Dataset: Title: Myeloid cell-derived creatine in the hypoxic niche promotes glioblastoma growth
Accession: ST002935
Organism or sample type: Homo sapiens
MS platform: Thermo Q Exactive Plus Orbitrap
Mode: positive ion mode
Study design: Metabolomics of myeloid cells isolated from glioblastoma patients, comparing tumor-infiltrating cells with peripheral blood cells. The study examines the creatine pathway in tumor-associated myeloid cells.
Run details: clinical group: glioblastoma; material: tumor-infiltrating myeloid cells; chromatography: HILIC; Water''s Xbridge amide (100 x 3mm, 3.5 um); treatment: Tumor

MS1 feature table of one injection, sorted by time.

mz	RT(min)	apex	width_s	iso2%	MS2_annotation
780.5520	3.55	1.6e6	8	-
820.5238	3.55	6.6e5	8	-
840.6200	3.55	6.3e5	8	-
86.9513	3.55	4.6e5	8	-
466.1751	3.55	3.7e5	6	-
748.5255	3.55	3.4e5	8	-
750.5408	3.55	3.0e5	8	-
760.5823	3.58	5.8e6	10	13
766.5362	3.58	3.2e5	8	-
798.5388	3.58	2.9e5	8	-
790.5362	3.58	2.7e5	8	-
758.5673	3.61	9.2e6	8	-	PC 34:2, C42H80NO8P [M+H]+
732.5526	3.61	5.5e6	8	16
756.5515	3.61	1.7e6	8	-
730.5370	3.61	1.5e6	8	-
239.0790	3.61	8.8e5	8	-
746.5674	3.61	3.9e5	8	-
84.2845	3.61	3.6e5	8	-
316.3208	3.65	5.1e5	10	-
704.5211	3.65	4.6e5	6	-
304.2998	3.68	5.1e7	6	-	C21H38N [M]+
360.3622	3.68	4.5e6	6	-	C25H46N [M]+
270.3156	3.68	1.5e6	6	-
156.1382	3.68	5.3e5	8	-
707.5818	3.68	4.7e5	6	-
242.2842	3.71	5.8e6	6	-	C16H36N+
81.0447	3.71	5.4e6	11	-
64.0159	3.71	1.2e6	8	-
256.2998	3.71	5.8e5	6	-
214.2528	3.74	4.9e6	10	-
136.9401	3.74	1.3e6	50	-
357.3262	3.74	3.3e5	6	-
83.0603	3.84	1.4e7	19	-
114.0662	3.84	1.8e6	34	-
95.0603	3.84	1.7e6	19	-
81.0447	3.87	5.7e6	15	-
230.2478	3.87	2.2e6	8	-
228.2685	3.87	1.1e6	13	-	C15H34N+
200.2372	3.90	3.5e6	6	-	C13H30N+
116.0705	3.90	1.1e6	19	-
192.1594	3.90	8.6e5	8	-
428.3733	3.90	7.3e5	8	-
876.5577	3.90	3.8e5	8	-
530.2880	3.90	3.6e5	8	-
244.2635	3.90	3.0e5	13	-
118.0862	3.93	6.7e5	19	-	C5H12NO2+
409.1832	3.93	4.8e5	8	-
453.2094	3.93	4.5e5	8	-
497.2358	3.93	3.8e5	8	-
541.2623	3.93	3.4e5	6	-
388.2539	3.93	3.0e5	10	-
476.3064	3.93	2.7e5	8	-
365.1569	3.96	4.8e5	8	-
321.1308	4.00	3.3e5	14	5
300.2015	4.00	2.6e5	15	-
90.0549	4.03	1.5e6	31	-
114.0662	4.06	1.7e6	10	-
116.0705	4.06	1.1e6	10	-
139.9146	4.06	3.7e5	15	-
117.1134	4.06	3.1e5	99	-
277.1047	4.06	3.0e5	35	9
84.0637	4.13	6.2e5	8	-
116.0705	4.16	1.2e6	10	-
233.0785	4.16	2.6e5	27	7
83.0603	4.22	1.4e7	16	-
105.0423	4.22	1.3e6	41	-
136.9401	4.22	1.3e6	29	-
118.0862	4.22	6.7e5	20	-	C5H12NO2+
114.0662	4.26	1.8e6	12	-
83.0604	4.32	1.4e7	8	-
79.0291	4.32	3.8e5	14	-
83.0603	4.42	1.5e7	12	-
136.9402	4.42	1.4e6	25	-
90.0550	4.42	1.3e6	14	-
123.0552	4.42	5.6e5	33	-
79.9897	4.48	3.2e6	19	-
114.0662	4.48	1.8e6	17	-
112.8957	4.48	3.3e5	16	-
81.0447	4.55	5.8e6	10	-
84.0637	4.64	7.3e5	39	-
83.0603	4.68	1.6e7	15	-
81.0447	4.68	6.6e6	33	-
79.9897	4.68	3.4e6	18	-
95.0603	4.68	1.9e6	142	-	C5H7N2+
114.0662	4.68	1.8e6	18	-
64.0159	4.68	1.2e6	58	-
112.8957	4.68	3.3e5	27	-
83.0603	4.74	1.5e7	10	-
81.9878	4.74	3.1e5	60	-
118.0862	4.77	6.5e5	54	-	C5H12NO2+
83.0603	4.84	1.5e7	16	-
79.9897	4.84	3.3e6	12	-
94.0525	5.03	2.6e5	218	-
114.0662	5.10	1.7e6	19	-
84.0637	5.16	6.8e5	80	-
123.0552	5.19	4.9e5	16	-	C6H7N2O+
116.0706	5.26	1.0e6	52	-
130.1590	5.29	2.6e5	15	-
83.0603	5.35	1.5e7	19	-
81.0447	5.35	6.4e6	31	-
114.0662	5.35	1.8e6	21	-
64.0159	5.35	1.3e6	48	-
123.0552	5.35	4.9e5	14	-	C6H7N2O+
116.0706	5.55	1.1e6	14	-
146.1651	5.55	8.0e5	23	-	spermidine, C7H19N3 [M+H]+
112.8957	5.65	3.5e5	37	-
114.0662	5.68	1.7e6	19	-
64.0159	5.68	1.4e6	12	-
118.0863	5.68	6.4e5	12	-	C5H12NO2+
81.0447	5.71	5.9e6	10	-
116.0706	5.71	1.3e6	14	-
123.0552	5.71	5.0e5	21	-
108.0681	5.71	3.3e5	80	-
83.0603	5.74	1.4e7	23	-
124.0869	5.74	2.6e5	95	-
118.0864	5.80	6.2e5	10	-	C5H12NO2+
122.0811	5.84	3.6e5	232	-
191.1541	5.87	3.5e5	10	-
79.9897	5.90	3.6e6	8	-
90.0549	5.90	1.7e6	31	-
114.0662	5.93	1.8e6	8	-
136.9402	5.93	1.4e6	111	-
171.1491	5.97	1.1e6	14	-	C9H19N2O+
202.1801	6.00	5.0e6	12	-	4-Hydroxy-1-(2-hydroxyethyl)-2,2,6,6-tetramethylpiperidine, C11H23NO2 [M+H]+
116.0706	6.03	1.4e6	12	-
90.0549	6.06	1.6e6	10	-
83.0603	6.10	1.2e7	14	-
79.9897	6.10	3.8e6	20	-
300.2776	6.10	7.6e5	8	-
599.5478	6.10	3.6e5	8	-
117.1134	6.13	3.0e5	37	-	C4H13N4+
218.1749	6.13	2.6e5	12	-
81.0447	6.16	4.5e6	14	-
112.8956	6.20	3.4e5	27	-
83.0603	6.23	1.1e7	25	-
123.0552	6.23	4.9e5	39	-
206.0774	6.26	5.1e5	91	-
118.0864	6.29	6.9e5	12	-	C5H12NO2+
136.0618	6.36	9.0e5	188	-	C5H6N5+
237.9788	6.36	3.3e5	76	-
64.0159	6.39	1.9e6	14	-
84.0637	6.39	5.0e5	12	-
241.0495	6.46	9.9e5	52	-
146.1651	6.49	2.7e6	43	-	spermidine, C7H19N3 [M+H]+
114.0662	6.49	1.7e6	39	-
245.2336	6.49	1.0e6	35	-	N1-acetylspermine, C12H28N4O [M+H]+
188.1756	6.49	8.6e5	51	-
200.0229	6.49	5.0e5	49	-
225.0719	6.49	3.4e5	49	-
83.0604	6.52	1.1e7	8	-
81.0447	6.52	4.5e6	10	-
79.9897	6.52	3.8e6	25	10
105.0423	6.52	2.2e6	143	-
90.0549	6.52	1.9e6	29	-
116.0706	6.52	1.7e6	35	-	C5H10NO2+
95.0603	6.52	1.1e6	23	-
120.9662	6.52	8.2e5	176	-
222.0051	6.52	3.3e5	49	-
104.9923	6.52	3.1e5	88	-
64.0159	6.55	2.3e6	15	-
112.8957	6.55	4.3e5	23	-
153.0901	6.58	1.5e6	11	34
117.1134	6.58	1.0e6	10	-	C4H13N4+
194.1175	6.58	3.7e5	12	-
96.9217	6.58	3.5e5	66	-
158.1539	6.58	2.9e5	74	-
90.0549	6.68	1.8e6	24	-
95.0604	6.81	6.6e5	16	-
713.0656	6.84	4.3e6	14	84
711.0686	6.84	3.7e6	14	-
717.0597	6.84	2.0e6	14	42
709.0716	6.84	2.0e6	14	-
707.0746	6.84	4.7e5	14	-
721.0539	6.84	2.9e5	12	-
79.9897	6.98	2.5e6	8	-
302.1960	6.98	3.1e5	8	-
198.0105	6.98	2.5e5	35	-
83.0603	7.04	1.0e7	24	-
90.0549	7.04	2.3e6	36	-
116.0705	7.04	2.0e6	28	-	C5H10NO2+
114.0662	7.04	1.5e6	39	-
104.0705	7.04	2.9e5	183	-	C4H10NO2+
153.0901	7.08	1.7e6	18	36
117.1134	7.08	1.2e6	14	-	C4H13N4+
96.9217	7.08	4.2e5	16	-
123.0552	7.11	5.0e5	24	-	C6H7N2O+
81.0447	7.14	3.7e6	43	-
112.8957	7.14	5.3e5	29	-
74.0600	7.14	3.9e5	20	-
90.0913	7.14	3.6e5	104	-
81.0447	7.17	3.6e6	30	-
158.1539	7.17	1.3e6	12	-
120.9662	7.17	6.7e5	24	-
232.1542	7.21	3.9e5	10	-
104.9923	7.21	2.8e5	26	-
64.0159	7.24	2.3e6	10	-
434.3123	7.30	9.7e5	8	-
95.0603	7.30	9.1e5	17	-	C5H7N2+
166.0862	7.30	3.5e5	132	-	C9H11NO2 [M+H]+
114.0662	7.40	1.5e6	12	-
117.1134	7.40	7.3e5	25	-	C4H13N4+
185.1647	7.43	5.6e5	12	-	C10H21N2O+
74.0964	7.43	2.9e5	39	-
90.0549	7.50	2.1e6	18	-
116.0706	7.53	2.1e6	25	-	C5H10NO2+
181.0283	7.56	6.1e6	61	-
241.0495	7.56	2.2e6	106	-
222.0549	7.56	2.1e6	112	-
165.0508	7.56	1.5e6	63	-
200.0229	7.56	1.5e6	61	-
188.1756	7.56	1.3e6	183	-
222.0050	7.56	6.8e5	33	-
206.0773	7.56	5.7e5	65	-
225.0719	7.56	4.8e5	65	-
147.1684	7.56	4.0e5	106	-
140.0015	7.56	3.6e5	65	-
199.0389	7.56	3.1e5	65	-
203.2229	7.56	3.0e5	82	-
64.0159	7.60	2.3e6	26	-
95.0603	7.60	8.6e5	18	-	C5H7N2+
96.9217	7.63	2.6e5	39	-
237.9788	7.66	5.4e5	33	-
104.9923	7.66	3.8e5	69	-
81.0447	7.76	3.5e6	18	-
120.9662	7.76	7.7e5	87	-
83.0603	7.83	9.7e6	31	-
146.1651	7.83	4.7e6	68	-	spermidine, C7H19N3 [M+H]+
64.0159	7.83	2.3e6	22	-
116.0705	7.83	2.2e6	10	-	C5H10NO2+
136.9401	7.83	1.3e6	79	16
136.0618	7.83	1.2e6	86	-	C5H6N5+
129.1385	7.83	4.4e5	68	-
130.0862	7.83	3.0e5	272	6
105.0423	7.86	2.2e6	92	-
114.0662	7.86	1.5e6	25	-
74.0600	7.86	4.3e5	17	-
116.0706	7.92	2.0e6	10	-	C5H10NO2+
90.0913	7.99	3.7e5	61	-
64.0160	8.02	2.1e6	14	-
95.0603	8.02	8.9e5	35	-
173.1648	8.02	6.0e5	10	-	C9H21N2O+
118.0862	8.08	7.6e6	12	-
194.1175	8.08	8.1e5	16	-
112.8957	8.08	3.3e5	107	-
176.1393	8.12	2.5e6	12	-
64.0159	8.12	2.2e6	14	-
434.3123	8.12	9.7e5	8	-
114.0662	8.18	1.5e6	18	-
117.1134	8.18	5.5e5	6	-	C4H13N4+
153.0901	8.22	1.0e6	12	-
74.0600	8.22	3.9e5	20	-
155.0871	8.22	3.0e5	12	-
104.1069	8.25	6.9e6	10	-
116.0706	8.31	2.0e6	22	-	C5H10NO2+
64.0159	8.38	2.2e6	6	-
79.9897	8.48	3.6e6	14	-
81.0447	8.48	3.3e6	18	-
204.1230	8.48	1.7e6	10	-	C9H18NO4+
74.0600	8.48	3.8e5	24	-
83.0603	8.51	9.6e6	18	-
105.0423	8.51	2.3e6	16	-
90.0549	8.51	2.1e6	16	-
116.0705	8.51	2.1e6	16	-	C5H10NO2+
90.0913	8.51	2.0e6	14	-
79.9897	8.55	4.2e6	12	-
64.0159	8.55	2.3e6	32	-
114.0662	8.55	1.6e6	16	-
126.0219	8.55	1.1e6	12	4
81.9878	8.55	4.7e5	168	-
123.0552	8.61	5.7e5	75	-	C6H7N2O+
95.0604	8.64	7.3e5	10	-
257.2335	8.64	3.6e5	177	-
79.9897	8.78	3.5e6	40	-
105.0423	8.78	2.0e6	22	-
114.0662	8.78	1.6e6	20	-
83.0604	8.81	8.3e6	8	-
122.0811	8.81	6.0e5	217	-
74.0600	8.81	3.6e5	18	-
81.0447	8.88	3.2e6	10	-
90.0549	8.88	2.0e6	10	-
194.1175	8.88	8.8e5	71	-
95.0603	8.88	8.5e5	20	-
83.0604	8.98	8.1e6	12	-
81.0447	9.01	3.0e6	10	-
106.0862	9.01	1.6e6	6	-	C4H12NO2+
106.0862	9.08	2.3e6	8	-	C4H12NO2+
114.0662	9.14	1.5e6	12	-
83.0603	9.18	9.1e6	18	-
81.0447	9.18	3.2e6	16	-
105.0423	9.18	1.7e6	48	-
116.0706	9.18	1.7e6	28	-	C5H10NO2+
95.0603	9.18	8.2e5	30	-	C5H7N2+
79.9897	9.31	2.6e6	12	-
146.1651	9.44	2.3e6	14	-	spermidine, C7H19N3 [M+H]+
158.1539	9.44	3.9e5	83	-
90.0549	9.47	1.9e6	34	-
64.0160	9.47	1.7e6	18	-
114.0662	9.47	1.5e6	18	-
123.0552	9.47	7.0e5	46	-	C6H7N2O+
116.0706	9.54	1.6e6	10	-	C5H10NO2+
434.3123	9.54	7.3e5	18	4
64.0159	9.57	1.6e6	8	-
132.0768	9.64	2.8e6	8	-
64.0160	9.67	1.6e6	10	-
95.0603	9.67	7.7e5	18	-
162.1124	9.74	1.0e6	10	-	C7H16NO3+
64.0159	9.77	1.6e6	18	-
118.0861	9.77	8.0e5	6	-
94.9295	9.81	1.8e6	6	-
114.0662	9.81	1.6e6	14	-
95.0603	9.81	7.6e5	16	-
138.9193	9.81	5.2e5	6	-
96.9276	9.84	4.1e5	8	-
79.9897	9.87	2.1e7	8	9
81.0447	9.87	3.2e6	42	-
114.8926	9.87	2.9e5	16	-
136.9401	9.90	2.5e7	12	15
176.8752	9.90	6.9e6	12	20
234.9171	9.90	4.8e6	12	22
94.9295	9.90	4.0e6	12	-
146.1651	9.90	3.4e6	35	-	spermidine, C7H19N3 [M+H]+
245.2335	9.90	3.2e6	37	1	N1-acetylspermine, C12H28N4O [M+H]+
218.9431	9.90	1.4e6	12	15
138.9194	9.90	1.1e6	12	-
112.8956	9.90	8.9e5	18	-
332.8940	9.90	7.8e5	8	24
316.9200	9.90	3.6e5	12	-
196.9612	9.90	2.9e5	12	-
276.8315	9.90	2.8e5	14	-
237.9788	9.94	2.6e5	24	-
160.9013	9.97	2.0e6	20	-
123.0552	9.97	7.5e5	10	-	C6H7N2O+
83.0603	10.00	8.2e6	12	-
64.0159	10.03	1.7e6	8	-
105.0423	10.07	2.6e6	16	-
78.9556	10.13	5.7e5	31	-
64.0160	10.17	2.2e7	6	-
81.0447	10.17	3.0e6	6	-
144.9274	10.17	2.2e6	9	-
434.3121	10.17	6.8e5	6	-
158.1651	10.17	5.2e5	117	-	C8H20N3+
122.9454	10.17	3.3e5	29	-
120.9662	10.20	2.5e6	48	-
116.0705	10.20	2.0e6	58	-	C5H10NO2+
62.9819	10.20	1.7e6	6	-
168.9459	10.20	6.7e5	11	-
222.0048	10.20	5.6e5	22	-
80.9478	10.20	4.4e5	8	-
296.9179	10.20	4.0e5	7	-
234.9176	10.20	3.2e5	22	-
204.9674	10.20	3.1e5	11	-
274.9362	10.20	2.9e5	18	-
121.9743	10.20	2.7e5	24	-
64.0159	10.23	7.5e7	7	-
83.0603	10.23	1.0e7	19	-
81.0447	10.23	2.9e6	36	-
90.0549	10.23	2.2e6	31	-
308.9332	10.23	5.2e5	22	-
268.9152	10.23	3.6e5	38	-
202.9434	10.23	3.1e5	11	-
161.9927	10.23	3.0e5	17	-
344.9843	10.26	4.9e5	38	-
262.9815	10.26	3.5e5	13	-
426.9871	10.26	3.2e5	23	-
104.9968	10.29	5.3e5	32	-
146.0126	10.29	5.0e5	9	-
390.9365	10.29	3.1e5	16	-
104.9869	10.29	2.9e5	9	-
162.9508	10.35	7.4e5	34	-
767.9336	10.35	2.6e5	11	-
104.9922	10.38	1.3e8	14	-
743.9747	10.38	1.3e6	25	-
64.0138	10.38	7.5e5	13	-
246.9510	10.38	4.9e5	28	-
129.9568	10.38	4.4e5	38	-
644.9311	10.38	4.3e5	32	-
186.9265	10.38	2.9e5	13	-
104.0706	10.38	2.6e5	78	-
62.9819	10.41	2.3e6	14	-
374.0365	10.41	6.7e5	29	-
159.1127	10.41	3.3e5	217	-
562.9282	10.41	3.0e5	18	-
106.0393	10.44	8.6e5	29	-
169.9799	10.44	5.7e5	36	-
352.9805	10.44	5.3e5	28	-
584.9829	10.44	3.7e5	17	-
539.4706	10.44	3.7e5	21	-
498.4679	10.44	3.6e5	11	-
568.9779	10.47	7.5e5	21	-
509.9473	10.47	4.1e5	21	-
105.9955	10.50	4.1e6	27	-
106.9964	10.50	7.8e5	28	-
755.9534	10.50	5.9e5	25	-
64.0123	10.50	5.5e5	14	-
186.9816	10.50	5.0e5	16	-
148.0229	10.50	4.6e5	28	-
398.9233	10.50	3.1e5	20	-
187.0643	10.50	2.8e5	16	-
762.0178	10.53	1.6e6	23	-
661.9722	10.53	1.5e6	25	-
